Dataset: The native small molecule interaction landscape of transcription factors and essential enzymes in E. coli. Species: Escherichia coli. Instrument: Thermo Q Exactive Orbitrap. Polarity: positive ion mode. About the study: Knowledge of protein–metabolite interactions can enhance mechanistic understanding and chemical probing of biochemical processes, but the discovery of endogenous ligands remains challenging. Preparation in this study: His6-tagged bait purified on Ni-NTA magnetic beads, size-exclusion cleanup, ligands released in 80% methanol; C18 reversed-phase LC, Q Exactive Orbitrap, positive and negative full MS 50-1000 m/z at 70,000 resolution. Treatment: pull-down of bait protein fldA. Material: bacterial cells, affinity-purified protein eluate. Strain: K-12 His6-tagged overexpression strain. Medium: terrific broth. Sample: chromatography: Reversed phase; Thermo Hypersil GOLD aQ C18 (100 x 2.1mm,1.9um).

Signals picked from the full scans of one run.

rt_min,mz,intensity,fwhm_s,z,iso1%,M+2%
7.51,362.133,1.0e5,20,-,-,-
7.53,477.379,1.6e6,5,1,25,-
7.53,493.374,3.6e5,5,-,-,-
7.53,541.438,1.8e5,9,-,-,-
7.55,529.439,5.5e7,7,1,34,4
7.55,545.433,1.4e7,7,1,34,5
7.55,561.428,8.8e6,7,1,33,6
7.55,488.313,1.4e6,6,-,-,-
7.55,513.428,8.1e5,8,-,-,-
7.55,583.410,7.5e5,7,1,25,-
7.55,567.412,3.5e5,5,-,-,-
7.55,425.376,1.2e5,10,-,-,-
7.55,466.295,1.2e5,7,-,-,-
7.57,497.433,2.6e6,5,1,28,-
7.57,118.088,8.3e5,13,-,-,-
7.57,548.435,1.8e5,6,-,-,-
7.57,472.446,1.8e5,5,-,-,-
7.57,450.300,1.4e5,6,-,-,-
7.59,488.441,4.6e5,5,-,-,-
7.59,371.326,4.3e5,5,-,-,-
7.59,502.316,1.1e5,6,-,-,-
7.61,516.331,3.0e6,5,1,40,-
7.61,532.326,6.9e5,5,-,-,-
7.61,118.089,6.8e5,8,-,-,-
7.61,554.307,4.0e5,5,-,-,-
7.61,555.412,2.2e5,5,-,-,-
7.61,258.216,9.1e4,25,-,-,-
7.61,181.131,9.0e4,12,-,-,-
7.63,689.533,8.9e5,5,1,24,-
7.63,381.127,1.3e5,20,-,-,-
7.63,441.370,1.1e5,8,-,-,-
7.65,733.559,6.0e5,5,-,-,-
7.65,777.583,4.2e5,5,-,-,-
7.67,543.454,1.4e7,7,1,37,5
7.67,559.449,4.0e6,7,1,38,3
7.67,575.444,3.2e6,7,1,44,-
7.67,235.335,4.8e5,17,-,-,-
7.67,597.425,3.0e5,7,1,55,-
7.67,546.456,1.7e5,10,-,-,-
7.67,293.243,1.1e5,7,-,-,-
7.67,877.815,8.9e4,24,-,-,-
7.71,155.154,1.5e5,84,-,-,-
7.73,577.448,2.4e5,7,-,-,-
7.73,297.211,1.5e5,26,-,-,-
7.73,118.164,1.1e5,7,-,-,-
7.73,333.205,8.4e4,7,-,-,-
7.75,541.460,3.3e6,5,1,32,-
7.75,557.454,9.7e5,5,-,-,-
7.75,503.400,1.5e5,25,-,-,-
7.79,118.157,8.9e5,22,-,-,-
7.81,677.536,1.1e6,6,1,44,-
7.81,709.526,6.0e5,5,1,57,-
7.81,279.264,4.9e5,35,-,-,-
7.81,121.130,1.2e5,10,-,-,-
7.83,585.485,2.6e6,5,1,33,-
7.83,693.531,7.5e5,5,-,-,-
7.83,617.476,7.4e5,5,-,-,-
7.85,257.219,4.0e6,50,1,15,-
7.85,601.481,6.0e5,5,-,-,-
7.87,242.283,1.4e7,13,1,16,1
7.87,118.088,8.2e5,9,-,-,-
7.87,292.274,2.6e5,18,-,-,-
7.87,255.219,1.8e5,11,-,-,-
7.87,118.020,1.5e5,45,-,-,-
7.87,877.774,1.2e5,189,-,-,-
7.87,1377.015,1.2e5,13,-,-,-
7.87,1377.092,9.5e4,16,-,-,-
7.89,629.511,1.4e6,4,-,-,-
7.89,645.506,4.5e5,4,-,-,-
7.93,705.528,3.5e5,5,-,-,-
7.93,220.245,1.8e5,38,-,-,-
7.93,203.242,1.5e5,10,-,-,-
7.95,232.087,1.8e5,33,-,-,-
7.97,258.216,1.2e5,10,-,-,-
7.99,118.158,6.1e5,16,-,-,-
7.99,141.107,9.4e4,11,-,-,-
8.01,236.235,4.7e6,76,-,-,-
8.01,235.142,5.9e5,20,-,-,-
8.01,238.245,3.8e5,16,-,-,-
8.01,164.143,1.9e5,44,-,-,-
8.01,117.986,1.9e5,48,-,-,-
8.01,315.231,1.0e5,20,-,-,-
8.03,118.088,9.7e5,16,-,-,-
8.03,118.155,7.4e5,6,-,-,-
8.03,292.180,1.7e5,16,-,-,-
8.04,238.246,2.8e5,11,-,-,-
8.04,146.153,1.9e5,36,-,-,-
8.06,121.130,1.5e5,12,-,-,-
8.06,118.081,1.1e5,10,-,-,-
8.10,516.472,3.6e5,5,-,-,-
8.12,642.398,5.3e5,5,-,-,-
8.16,235.144,5.0e5,23,-,-,-
8.16,118.152,1.5e5,26,-,-,-
8.18,105.138,1.2e5,23,-,-,-
8.20,118.157,9.8e5,27,-,-,-
8.22,450.320,1.1e5,13,-,-,-
8.24,182.190,1.9e5,5,-,-,-
8.26,203.245,1.1e5,11,-,-,-
8.28,500.370,6.5e5,5,-,-,-
8.28,540.446,4.8e5,5,-,-,-
8.28,235.139,4.4e5,15,-,-,-
8.28,516.316,3.4e5,20,-,-,-
8.28,518.311,1.4e5,23,-,-,-
8.28,121.130,1.2e5,7,-,-,-
8.28,390.285,1.1e5,20,-,-,-
8.30,235.332,5.4e5,23,-,-,-
8.30,792.581,3.5e5,6,-,-,-
8.30,836.607,2.4e5,6,-,-,-
8.30,808.575,1.7e5,5,-,-,-
8.32,704.529,5.5e5,6,1,40,-
8.32,748.555,3.8e5,6,1,61,-
8.32,720.523,3.3e5,6,1,41,-
8.34,242.283,5.2e7,19,1,16,2
8.34,660.503,5.5e5,8,-,-,-
8.34,676.498,4.0e5,5,-,-,-
8.34,632.472,2.2e5,6,-,-,-
8.34,898.614,1.8e5,7,-,-,-
8.34,120.132,1.3e5,9,-,-,-
8.36,142.159,2.7e5,23,-,-,-
8.36,487.392,2.6e5,22,-,-,-
8.38,1264.840,1.1e6,6,-,-,-
8.38,1308.866,7.7e5,6,-,-,-
8.38,1280.833,6.7e5,6,1,68,30
8.38,1324.859,3.9e5,6,-,-,-
8.38,1352.892,3.8e5,6,-,-,-
8.38,1369.890,3.1e5,4,-,-,-
8.38,1441.967,2.6e5,5,-,-,-
8.40,1000.682,6.9e6,5,1,55,24
8.40,1044.709,6.4e6,5,1,59,14
8.40,956.656,6.0e6,5,1,61,21
8.40,912.630,5.2e6,5,1,54,15
8.40,1088.735,4.9e6,5,1,61,17
8.40,1016.677,3.6e6,5,1,57,21
8.40,1132.761,3.4e6,6,1,61,-
8.40,1060.703,3.2e6,5,1,60,25
8.40,1104.730,3.0e6,6,1,62,20
8.40,868.604,2.9e6,5,1,50,14
8.40,972.651,2.6e6,5,1,72,22
8.40,1176.787,2.5e6,6,-,-,-
8.40,928.625,2.3e6,5,1,50,19
8.40,1148.755,2.2e6,6,1,60,25
8.40,1220.813,1.8e6,6,-,-,-
8.40,1192.781,1.4e6,6,1,76,36
8.40,824.578,1.3e6,5,1,42,-
8.40,884.599,1.3e6,5,1,45,-
8.40,1265.866,1.1e6,6,1,63,30
8.40,1236.808,1.1e6,6,1,71,33
8.40,1222.848,9.4e5,6,1,44,-
8.40,1309.892,7.2e5,7,1,61,36
8.40,1354.926,4.4e5,5,-,-,-
8.40,1397.943,4.1e5,6,-,-,-
8.40,1179.827,3.7e5,6,-,-,-
8.40,1135.796,3.1e5,5,-,-,-
8.40,841.576,2.0e5,5,-,-,-
8.40,1073.773,1.8e5,7,-,-,-
8.42,1090.767,6.2e5,7,-,-,-
8.42,765.576,3.4e5,28,-,-,-
8.44,986.666,5.1e5,7,1,39,-
8.44,926.645,4.4e5,5,1,78,-
8.44,1190.803,3.3e5,5,-,-,-
8.44,1030.692,3.2e5,11,1,66,-
8.44,1163.776,3.2e5,8,-,-,-
8.44,1118.744,2.7e5,7,-,-,-
8.44,911.647,2.5e5,6,-,-,-
8.44,319.191,2.0e5,15,-,-,-
8.46,1014.698,7.4e5,6,1,42,-
8.46,894.649,6.7e5,6,1,68,-
8.46,1102.751,6.5e5,6,-,-,-
8.46,970.673,6.3e5,6,1,59,-
8.46,1074.718,4.1e5,7,1,79,-
8.46,1146.776,3.8e5,5,-,-,-
8.46,118.225,1.6e5,6,-,-,-
8.48,850.623,1.5e6,6,1,49,-
8.48,866.617,1.0e6,5,1,50,-
8.48,223.254,5.7e5,31,-,-,-
8.48,238.245,4.0e5,7,-,-,-
8.48,1119.748,3.6e5,7,-,-,-
8.48,1235.858,3.3e5,6,-,-,-
8.48,1279.883,2.9e5,6,-,-,-
8.50,762.571,4.9e6,6,1,47,22
8.50,806.597,2.8e6,6,1,52,14
8.50,822.591,1.8e6,6,1,52,-
8.52,718.545,6.6e6,6,1,47,11
8.52,734.539,4.3e6,6,1,41,11
8.52,778.565,2.8e6,6,1,54,17
8.52,118.090,8.0e5,6,-,-,-
8.52,704.529,5.8e5,6,-,-,-
8.52,450.320,2.3e5,10,-,-,-
8.54,674.518,8.1e6,6,1,43,11
8.54,690.513,4.4e6,6,1,46,14
8.54,118.156,1.6e6,14,-,-,-
8.54,660.503,6.1e5,6,-,-,-
8.54,639.406,5.4e5,5,-,-,-
8.54,595.380,4.8e5,6,-,-,-
8.54,611.354,4.2e5,6,-,-,-
8.54,285.172,4.1e5,34,-,-,-
8.54,683.432,3.6e5,5,-,-,-
8.54,655.381,3.3e5,5,-,-,-
8.56,630.492,4.8e6,6,1,37,10
8.56,646.487,3.0e6,7,1,52,-
8.56,602.461,1.9e6,6,1,37,-
8.56,616.478,7.6e5,5,-,-,-
8.56,487.405,3.0e5,28,-,-,-
8.58,586.466,1.6e6,6,1,36,-
8.58,558.435,1.0e6,5,-,-,-
8.58,301.214,8.3e5,26,-,-,-
8.58,567.328,4.3e5,5,-,-,-
8.58,243.281,1.9e5,7,-,-,-
8.58,518.406,1.8e5,29,-,-,-
8.63,118.088,1.7e6,19,-,-,-
8.63,333.204,3.9e5,23,-,-,-
8.63,118.020,3.1e5,40,-,-,-
8.65,240.222,2.9e5,12,-,-,-
8.65,166.086,2.7e5,32,-,-,-
8.67,121.130,2.9e5,19,-,-,-
8.69,317.210,7.3e5,30,-,-,-
8.69,732.560,3.6e5,8,1,44,-
8.69,748.555,3.2e5,9,-,-,-
8.69,118.085,2.8e5,20,-,-,-
8.69,1377.093,2.1e5,20,-,-,-
8.71,285.289,9.1e5,7,-,-,-
8.71,269.185,5.2e5,23,-,-,-
8.71,298.346,5.2e5,24,-,-,-
8.71,792.581,2.7e5,6,-,-,-
8.71,952.768,2.5e5,7,-,-,-
8.73,194.117,2.8e5,19,-,-,-
8.73,939.752,2.0e5,8,-,-,-
8.75,118.151,2.6e5,13,-,-,-
8.75,487.392,2.6e5,10,-,-,-
8.75,791.625,2.5e5,16,-,-,-
8.81,924.735,2.7e5,9,-,-,-
8.81,164.143,2.1e5,13,-,-,-
8.85,118.157,1.9e6,21,-,-,-
8.87,738.424,1.3e7,5,1,39,13
8.87,754.419,1.3e7,5,1,42,9
8.87,235.332,1.2e6,9,-,-,-
8.87,503.399,6.7e5,24,-,-,-
8.87,307.258,2.3e5,19,-,-,-
8.89,807.620,2.8e5,19,-,-,-
8.92,518.406,2.4e5,8,-,-,-
8.94,235.335,1.2e6,17,-,-,-
8.94,821.635,7.9e5,32,1,57,-
8.94,503.387,7.6e5,9,-,-,-
8.94,805.641,5.8e5,24,-,-,-
8.94,938.751,5.5e5,10,-,-,-
8.96,117.986,3.9e5,50,-,-,-
8.96,1377.092,2.1e5,12,-,-,-
9.00,504.390,2.1e5,19,-,-,-
9.02,939.753,2.9e5,32,-,-,-
9.04,118.088,2.0e6,19,-,-,-
9.04,518.311,2.7e5,17,-,-,-
9.10,121.130,2.8e5,9,-,-,-
9.12,156.078,1.7e6,7,-,-,-
9.16,118.156,1.7e6,5,-,-,-
9.16,806.644,3.8e5,15,-,-,-
9.16,632.527,2.8e5,9,-,-,-
9.16,544.458,2.0e5,19,-,-,-
9.18,118.094,3.2e5,15,-,-,-
9.18,1432.481,1.9e5,8,-,-,-
9.19,118.090,1.2e6,8,-,-,-
9.27,156.078,1.7e6,5,-,-,-
9.27,173.165,2.1e5,14,-,-,-
9.27,1377.091,2.0e5,23,-,-,-
9.29,166.086,3.3e5,41,-,-,-
9.31,504.391,2.1e5,13,-,-,-
9.37,140.104,1.7e6,8,-,-,-
9.37,235.139,9.3e5,16,-,-,-
9.37,118.066,1.9e5,8,-,-,-
9.41,487.404,2.8e5,13,-,-,-
9.43,560.452,2.1e5,20,-,-,-
9.45,118.090,7.4e5,9,-,-,-
9.46,164.143,2.3e5,21,-,-,-
9.50,118.157,1.8e6,9,-,-,-
9.50,546.436,3.1e5,38,-,-,-
9.52,117.986,3.2e5,31,-,-,-
9.52,199.217,1.7e5,14,-,-,-
9.58,144.138,2.5e5,14,-,-,-
9.60,118.156,1.2e6,5,-,-,-
9.60,504.392,2.7e5,17,-,-,-
9.66,186.221,1.7e5,9,-,-,-
9.72,140.104,1.4e6,8,-,-,-
9.72,156.078,1.3e6,15,-,-,-
9.72,181.105,1.9e5,10,-,-,-
9.75,118.165,2.1e5,15,-,-,-
9.75,118.079,1.7e5,12,-,-,-
9.77,313.320,1.5e6,10,-,-,-
9.83,118.155,1.1e6,8,-,-,-
9.93,800.528,4.2e5,10,-,-,-
9.93,816.523,3.9e5,8,-,-,-
